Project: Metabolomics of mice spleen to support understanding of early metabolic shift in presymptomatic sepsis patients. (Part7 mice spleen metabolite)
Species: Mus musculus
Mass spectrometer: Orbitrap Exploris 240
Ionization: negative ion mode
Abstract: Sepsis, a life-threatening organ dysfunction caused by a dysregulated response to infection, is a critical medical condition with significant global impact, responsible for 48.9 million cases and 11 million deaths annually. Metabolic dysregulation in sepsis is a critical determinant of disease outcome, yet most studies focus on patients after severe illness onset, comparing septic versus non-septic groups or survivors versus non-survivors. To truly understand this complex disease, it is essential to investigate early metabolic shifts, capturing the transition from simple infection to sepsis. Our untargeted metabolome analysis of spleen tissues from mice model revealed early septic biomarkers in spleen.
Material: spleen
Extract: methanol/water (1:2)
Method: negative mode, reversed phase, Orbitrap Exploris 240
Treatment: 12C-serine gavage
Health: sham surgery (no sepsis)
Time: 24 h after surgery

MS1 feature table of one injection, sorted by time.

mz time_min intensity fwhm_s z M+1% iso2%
336.822 0.03 9.6e4 11 - - -
334.824 0.04 9.0e4 6 - - -
243.890 0.05 6.5e4 10 - - -
203.886 0.06 1.1e5 10 - - -
349.829 0.06 1.0e5 8 - - -
205.840 0.07 2.2e5 10 - - -
347.832 0.07 1.1e5 9 - - -
161.850 0.07 9.1e4 8 - - -
157.899 0.07 8.3e4 11 - - -
163.847 0.09 9.0e4 10 - - -
209.834 0.09 8.8e4 8 - - -
167.928 0.10 3.7e5 12 - - -
234.924 0.10 7.4e4 11 - - -
131.951 0.10 6.1e4 13 - - -
169.925 0.12 1.2e5 12 - - -
219.952 0.12 7.5e4 15 - - -
177.957 0.13 5.3e5 15 1 4 -
112.986 0.13 3.8e5 6 - - -
150.983 0.14 9.5e4 24 - - -
348.859 0.18 2.5e5 51 - - -
656.715 0.18 2.4e5 13 1 31 -
465.787 0.18 2.1e5 35 1 29 -
274.859 0.18 9.1e4 53 1 18 -
654.720 0.18 6.6e4 10 1 36 -
187.942 0.19 5.2e5 56 - - -
98.907 0.19 3.8e5 6 - - -
232.931 0.19 8.9e4 11 - - -
511.793 0.20 2.1e5 35 1 23 -
136.910 0.20 2.0e5 21 - - -
362.875 0.20 1.1e5 20 1 26 -
349.868 0.20 9.7e4 10 - - -
184.957 0.20 7.5e4 15 - - -
484.789 0.20 5.9e4 9 - - -
188.942 0.20 5.8e4 18 - - -
336.859 0.21 4.9e5 13 1 10 22
180.900 0.21 3.1e5 27 - - -
307.856 0.21 2.1e5 53 - - -
326.830 0.21 1.7e5 14 1 13 46
308.864 0.21 1.4e5 10 - - -
494.790 0.21 1.4e5 17 1 27 40
100.905 0.21 1.4e5 10 - - -
102.934 0.21 1.0e5 55 - - -
330.887 0.21 8.6e4 12 - - -
498.785 0.21 7.9e4 25 - - -
188.933 0.21 7.9e4 18 - - -
611.717 0.21 7.6e4 13 1 30 -
145.941 0.21 7.5e4 25 - - -
138.907 0.21 6.7e4 16 - - -
102.902 0.21 6.6e4 10 - - -
334.864 0.21 6.5e4 9 - - -
335.862 0.21 5.8e4 11 - - -
344.866 0.22 2.3e5 31 - - -
453.787 0.22 8.9e4 34 - - -
482.790 0.22 7.8e4 13 - - -
554.720 0.22 7.0e4 10 - - -
144.943 0.24 1.3e5 25 - - -
121.913 0.24 7.3e4 13 - - -
148.919 0.24 5.7e4 59 - - -
136.863 0.25 5.4e5 23 - - -
159.887 0.25 6.6e4 20 - - -
157.872 0.26 4.9e5 24 - - -
138.860 0.26 8.8e4 25 - - -
163.929 0.26 6.6e4 9 - - -
100.904 0.26 6.1e4 13 - - -
210.884 0.27 6.2e4 23 - - -
461.795 0.30 1.3e5 45 - - -
159.869 0.30 1.2e5 23 - - -
234.761 0.31 1.6e5 13 - - -
230.766 0.31 1.3e5 13 - - -
178.880 0.31 7.1e4 21 - - -
236.759 0.31 5.5e4 13 - - -
232.764 0.32 2.0e5 17 - - -
416.797 0.32 8.1e4 32 - - -
112.986 0.38 3.6e5 6 - - -
116.929 0.51 2.1e5 9 - - -
145.881 0.53 6.2e4 37 - - -
187.874 0.55 2.1e5 39 - - -
129.936 0.55 1.5e5 9 - - -
315.864 0.55 1.3e5 39 - - -
221.842 0.56 1.1e5 47 - - -
463.794 0.61 1.2e5 46 1 26 -
207.837 0.69 5.0e5 37 - - -
205.840 0.69 4.6e5 29 - - -
163.847 0.69 2.0e5 31 - - -
123.902 0.69 1.8e5 49 - - -
189.871 0.69 1.6e5 39 - - -
197.808 0.69 7.2e4 26 - - -
165.844 0.69 6.4e4 31 - - -
85.947 0.69 5.6e4 29 - - -
219.845 0.70 1.7e5 48 - - -
219.863 0.75 2.0e5 39 - - -
238.875 0.75 1.2e5 37 - - -
143.884 0.75 1.0e5 41 - - -
123.878 0.75 9.8e4 41 - - -
242.888 0.76 6.4e4 34 - - -
195.811 0.76 5.9e4 32 - - -
116.928 0.78 2.3e5 8 - - -
148.879 0.78 8.8e4 36 - - -
228.846 0.78 5.6e4 33 - - -
129.936 0.79 1.9e5 20 - - -
